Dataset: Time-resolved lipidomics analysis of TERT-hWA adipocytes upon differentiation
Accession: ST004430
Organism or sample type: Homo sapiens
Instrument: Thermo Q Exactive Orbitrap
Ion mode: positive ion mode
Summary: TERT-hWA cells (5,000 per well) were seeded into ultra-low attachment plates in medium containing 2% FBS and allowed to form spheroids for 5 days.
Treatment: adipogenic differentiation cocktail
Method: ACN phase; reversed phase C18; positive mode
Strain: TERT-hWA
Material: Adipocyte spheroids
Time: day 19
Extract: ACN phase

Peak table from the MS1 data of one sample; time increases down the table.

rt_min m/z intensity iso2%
4.25 400.379 1.3e5 -
4.25 606.788 2.5e4 -
4.29 428.374 3.2e4 -
4.29 251.165 2.6e4 -
4.29 283.226 2.5e4 -
4.34 546.343 1.9e5 -
4.34 574.375 1.3e5 -
4.34 376.319 5.6e4 -
4.34 504.370 5.1e4 -
4.34 354.337 4.9e4 -
4.34 313.162 2.9e4 -
4.34 423.291 2.8e4 -
4.38 385.379 7.8e4 -
4.38 371.102 7.2e4 -
4.38 356.353 4.8e4 -
4.38 332.243 2.8e4 -
4.38 284.207 2.4e4 -
4.43 358.332 9.1e4 -
4.43 330.301 5.2e4 -
4.43 499.905 2.6e4 -
4.43 276.181 2.5e4 -
4.47 352.234 4.4e4 -
4.47 360.239 3.4e4 -
4.47 401.411 3.1e4 -
4.47 432.799 2.9e4 -
4.47 344.316 2.8e4 -
4.47 406.244 2.8e4 -
4.47 314.233 2.5e4 -
4.47 328.248 2.5e4 -
4.51 485.327 1.6e5 -
4.51 1052.768 1.1e5 -
4.51 441.301 8.7e4 -
4.51 488.375 6.2e4 -
4.51 604.791 5.3e4 -
4.51 378.213 2.9e4 -
4.51 422.304 2.8e4 -
4.51 285.131 2.7e4 -
4.51 554.786 2.3e4 -
4.56 391.342 6.7e4 -
4.56 374.840 4.7e4 -
4.56 420.260 2.9e4 -
4.60 385.235 8.5e4 -
4.60 550.388 7.2e4 -
4.65 552.404 1.1e5 -
4.65 425.306 7.6e4 -
4.69 392.374 1.8e5 -
4.69 546.354 1.6e5 -
4.69 347.316 1.1e5 -
4.69 486.359 5.2e4 -
4.69 252.181 3.1e4 -
4.74 643.152 5.0e4 -
4.74 340.212 3.6e4 -
4.74 341.158 2.3e4 -
4.83 303.290 1.7e5 -
4.83 348.348 1.7e5 -
4.83 389.209 1.6e5 -
4.83 325.272 6.6e4 -
4.83 292.864 6.0e4 -
4.83 276.879 4.1e4 -
4.83 442.828 3.5e4 -
4.87 374.222 1.8e5 -
4.87 353.248 1.7e5 -
4.87 363.253 1.3e5 -
4.87 563.070 1.2e5 -
4.87 263.082 7.0e4 -
4.92 548.395 1.7e5 -
4.92 430.409 4.1e4 -
4.92 292.212 3.0e4 -
4.92 251.128 2.7e4 -
4.92 330.228 2.6e4 -
4.96 437.267 1.5e5 -
4.96 791.561 1.5e5 -
4.96 534.053 1.3e5 -
4.96 416.338 1.1e5 -
4.96 360.851 5.1e4 -
4.96 407.333 4.6e4 -
4.96 385.351 3.9e4 -
4.96 375.067 3.8e4 -
4.96 269.175 3.6e4 -
4.96 307.857 2.9e4 -
4.96 336.238 2.9e4 -
5.01 770.049 1.8e5 -
5.01 519.044 1.8e5 -
5.01 776.807 3.7e4 -
5.01 896.798 3.6e4 -
5.01 644.833 2.8e4 -
5.05 399.251 5.3e4 -
5.05 310.223 3.3e4 -
5.10 406.330 1.7e5 -
5.10 429.406 1.6e5 -
5.10 927.503 6.5e4 -
5.10 701.529 5.7e4 -
5.10 267.121 3.3e4 -
5.10 294.192 2.9e4 -
5.10 564.815 2.8e4 -
5.14 384.348 1.5e5 -
5.14 406.352 5.4e4 -
5.14 906.573 4.2e4 -
5.14 271.227 4.0e4 -
5.14 720.541 3.7e4 -
5.14 348.311 3.5e4 -
5.14 955.498 3.3e4 -
5.14 286.202 3.3e4 -
5.14 399.178 2.7e4 -
5.18 911.529 5.6e4 -
5.18 365.267 3.0e4 -
5.18 357.283 3.0e4 -
5.18 378.212 2.8e4 -
5.18 414.868 2.8e4 -
5.18 340.931 2.7e4 -
5.23 340.394 8.2e4 -
5.23 473.382 6.9e4 -
5.23 444.324 5.2e4 -
5.23 450.380 5.0e4 -
5.23 708.821 4.9e4 -
5.23 399.267 4.2e4 -
5.23 339.288 4.0e4 -
5.23 313.163 3.9e4 -
5.23 508.378 3.6e4 -
5.23 536.803 3.4e4 -
5.23 928.506 3.4e4 -
5.23 420.260 2.8e4 -
5.27 317.305 1.2e5 -
5.27 466.330 8.2e4 -
5.27 432.241 4.2e4 -
5.27 766.779 4.0e4 -
5.27 293.196 3.5e4 -
5.32 562.818 8.2e4 -
5.32 362.363 8.0e4 -
5.32 377.269 6.8e4 -
5.32 538.388 5.3e4 -
5.32 309.204 4.1e4 -
5.32 427.847 3.3e4 -
5.32 510.394 2.9e4 -
5.36 656.227 1.6e5 -
5.36 357.300 3.5e4 -
5.40 557.414 3.1e4 -
5.40 334.186 2.6e4 -
5.45 649.455 9.1e4 -
5.45 750.795 6.1e4 -
5.45 538.800 3.5e4 -
5.45 283.226 2.9e4 -
5.50 472.379 1.9e5 -
5.50 401.342 5.8e4 -
5.50 818.782 4.0e4 -
5.50 307.857 3.4e4 -
5.54 668.802 9.7e4 -
5.54 251.201 3.9e4 -
5.54 388.255 3.6e4 -
5.54 413.304 3.2e4 -
5.54 672.526 2.8e4 -
5.59 801.196 5.5e4 -
5.59 402.825 4.0e4 -
5.59 486.798 3.6e4 -
5.63 480.427 1.8e5 -
5.63 473.322 6.3e4 -
5.63 819.517 6.2e4 -
5.63 362.327 4.8e4 -
5.63 331.203 3.3e4 -
5.63 604.791 3.2e4 -
5.63 709.825 2.8e4 -
5.68 687.815 9.3e4 -
5.68 798.589 8.0e4 -
5.68 524.395 5.7e4 -
5.68 261.149 5.3e4 -
5.68 507.369 4.8e4 -
5.68 385.874 4.3e4 -
5.68 470.813 3.9e4 -
5.68 442.827 3.9e4 -
5.68 468.816 3.6e4 -
5.68 458.473 3.3e4 -
5.72 481.255 1.8e5 -
5.72 391.258 1.6e5 -
5.72 358.854 1.3e5 -
5.72 300.217 1.3e5 -
5.72 391.306 1.2e5 -
5.72 494.830 1.1e5 -
5.72 436.368 9.9e4 -
5.72 478.353 9.1e4 -
5.72 480.841 8.5e4 -
5.72 362.217 8.5e4 -
5.72 290.196 8.5e4 -
5.72 840.225 7.5e4 -
5.72 391.251 6.7e4 -
5.72 646.461 4.8e4 -
5.72 502.410 4.6e4 -
5.72 484.801 4.4e4 -
5.72 317.886 4.1e4 -
5.72 406.244 4.1e4 -
5.72 295.227 4.0e4 -
5.72 348.239 4.0e4 -
5.72 260.150 3.9e4 -
5.72 276.217 3.6e4 -
5.72 272.945 3.6e4 -
5.72 330.264 3.4e4 -
5.77 436.400 1.8e5 -
5.77 707.162 1.4e5 -
5.77 286.908 6.1e4 -
5.77 320.207 6.1e4 -
5.77 304.212 5.8e4 -
5.77 364.234 5.7e4 -
5.77 314.196 5.5e4 -
5.77 306.192 4.6e4 -
5.77 400.828 4.5e4 -
5.77 552.789 4.4e4 -
5.77 251.127 4.4e4 -
5.77 408.260 4.0e4 -
5.77 299.258 3.4e4 -
5.81 436.871 1.9e5 -
5.81 444.405 1.4e5 -
5.81 472.437 1.4e5 -
5.81 532.393 1.1e5 -
5.81 420.369 1.1e5 -
5.81 458.421 9.8e4 -
5.81 390.249 4.5e4 -
5.81 271.227 4.2e4 -
5.81 325.163 4.1e4 -
5.81 360.238 4.0e4 -
5.81 260.194 3.5e4 -
5.81 365.346 3.1e4 -
5.86 726.510 1.9e5 -
5.86 461.364 1.7e5 -
5.86 904.694 8.5e4 -
5.86 405.300 7.7e4 -
5.86 444.369 7.6e4 -
5.86 465.299 7.0e4 -
5.86 520.364 4.9e4 -
5.86 536.804 4.4e4 -
5.86 496.827 4.3e4 -
5.86 418.810 3.9e4 -
5.90 426.842 1.2e5 -
5.90 563.371 1.0e5 -
5.90 568.325 5.7e4 -
5.90 491.349 3.8e4 -
5.90 564.815 3.5e4 -
5.90 352.249 3.1e4 -
5.95 401.342 1.7e5 -
5.95 745.857 1.3e5 -
5.95 427.283 6.1e4 -
6.00 518.377 8.2e4 -
6.00 871.563 6.0e4 -
6.00 708.821 5.5e4 -
6.00 1131.619 5.4e4 -
6.00 430.842 3.4e4 -
6.00 327.382 3.2e4 -
6.00 688.763 2.9e4 -
6.04 538.146 1.7e5 27
6.04 765.204 1.2e5 -
6.04 630.805 7.1e4 -
6.04 423.309 5.8e4 -
6.04 1104.627 3.7e4 -
6.08 478.411 7.2e4 -
6.08 506.211 3.9e4 -
6.08 259.206 3.1e4 -
6.13 567.322 1.5e5 -
6.13 519.361 1.4e5 -
6.13 546.408 1.2e5 -
6.13 490.345 1.0e5 -
6.13 522.312 8.8e4 -
6.13 955.571 6.2e4 -
6.13 583.296 4.9e4 -
6.13 371.102 4.7e4 -
6.13 468.816 3.9e4 -
6.13 834.767 3.2e4 -
6.13 604.791 3.0e4 -
6.17 784.886 1.5e5 -
6.17 728.589 9.4e4 -
6.17 902.753 2.8e4 -
6.22 804.233 8.4e4 -
6.22 411.173 3.1e4 -
6.22 273.139 3.0e4 -
6.22 322.296 2.8e4 -
6.26 730.246 8.8e4 -
6.26 831.576 5.9e4 -
6.26 442.828 2.6e4 -
6.31 962.636 1.6e5 -
6.31 967.592 1.3e5 -
6.31 684.564 1.1e5 -
6.31 990.668 5.5e4 -
6.31 286.275 3.8e4 -
6.31 292.212 3.2e4 -
6.35 536.453 3.6e4 -
6.40 748.550 1.1e5 -
6.40 640.835 7.3e4 -
6.40 844.795 3.4e4 -
6.44 572.847 1.1e5 -
6.44 640.537 9.5e4 -
6.44 252.998 3.6e4 -
6.44 747.538 3.2e4 -
6.44 364.811 2.9e4 -
6.44 326.254 2.5e4 -
6.49 376.343 4.0e4 -
6.49 259.206 3.0e4 -
6.53 596.511 9.5e4 -
6.53 698.792 5.2e4 -
6.53 482.325 3.7e4 -
6.58 684.804 5.1e4 -
6.58 492.885 3.7e4 -
6.58 253.216 3.0e4 -
6.58 330.228 2.9e4 -
6.62 525.312 1.8e5 -
6.62 442.332 1.5e5 -
6.62 470.364 1.4e5 -
6.62 425.306 1.1e5 -
6.62 450.338 8.3e4 -
6.62 428.839 4.2e4 -
6.62 280.212 3.3e4 -
6.62 554.786 2.6e4 -
6.62 582.863 2.5e4 -
6.62 295.943 2.5e4 -
6.67 439.872 2.8e4 -
6.71 552.485 9.8e4 -
6.71 752.792 4.1e4 -
6.71 290.160 3.8e4 -
6.76 327.179 3.2e4 -
6.76 283.191 3.0e4 -
6.76 564.815 3.0e4 -
6.76 262.253 2.6e4 -
6.80 399.348 3.0e4 -
6.80 606.788 2.9e4 -
6.80 702.537 2.7e4 -
6.80 272.945 2.7e4 -
6.84 472.291 4.5e4 -
6.84 453.862 2.6e4 -
6.89 508.458 9.9e4 -
6.89 313.236 2.6e4 -
6.89 777.814 2.6e4 -
6.93 360.324 1.3e5 -
6.93 776.581 7.2e4 -
6.93 391.108 3.1e4 -
6.98 798.515 1.4e5 -
6.98 471.288 1.3e5 -
6.98 257.100 2.7e4 -
7.02 493.351 1.4e5 -
7.02 477.356 7.2e4 -
7.02 286.202 3.8e4 -
7.02 340.212 3.3e4 -
7.06 516.427 1.7e5 -
7.06 488.396 1.6e5 -
7.06 326.342 1.1e5 -
7.06 464.432 9.1e4 -
7.06 509.326 4.8e4 -
7.06 294.192 3.6e4 -
7.06 392.266 3.2e4 -
7.11 369.888 7.1e4 -
7.11 350.218 5.2e4 -
7.11 420.260 4.2e4 -
7.11 404.265 3.7e4 -
7.11 328.249 3.4e4 -
7.11 495.834 3.2e4 -
7.11 330.228 3.0e4 -
7.11 344.207 2.9e4 -
7.11 288.254 2.7e4 -
7.15 448.401 5.6e4 -
7.15 393.288 4.5e4 -
7.15 567.892 3.8e4 -
7.15 759.503 3.6e4 -
7.15 620.777 3.5e4 -
7.15 489.877 2.9e4 -
7.20 580.229 1.5e5 29
7.20 682.807 7.3e4 -
7.20 804.265 6.3e4 -
7.20 371.102 4.4e4 -
7.20 468.891 3.6e4 -
7.20 332.244 3.5e4 -
7.20 322.296 3.1e4 -
7.20 490.389 3.0e4 -
7.20 374.254 2.7e4 -
7.24 647.424 1.4e5 -
7.24 710.492 1.1e5 -
7.24 420.406 1.0e5 -
7.24 257.136 3.1e4 -
7.29 1159.687 1.6e5 -
7.29 1138.758 9.6e4 -
7.29 1143.714 7.7e4 -
7.29 573.851 5.8e4 -
7.29 301.901 4.5e4 -
7.29 606.789 3.1e4 -
7.33 676.492 1.4e5 -
7.33 352.103 3.6e4 -
7.33 257.100 2.8e4 -
7.33 830.809 2.7e4 -
7.37 631.492 4.0e4 -
7.37 719.855 3.8e4 -
7.37 418.811 2.9e4 -
7.42 510.356 6.9e4 -
7.42 818.782 4.5e4 -
7.42 332.916 4.2e4 -
7.42 408.919 4.0e4 -
7.42 604.791 3.6e4 -
7.42 330.301 2.9e4 -
7.42 280.249 2.8e4 -
7.46 915.670 1.5e5 -
7.46 534.395 9.3e4 -
7.46 520.437 8.5e4 -
7.46 505.864 8.0e4 -
7.46 534.453 7.9e4 -
7.46 626.846 7.0e4 -
7.46 777.813 3.7e4 -
7.51 504.859 1.3e5 -
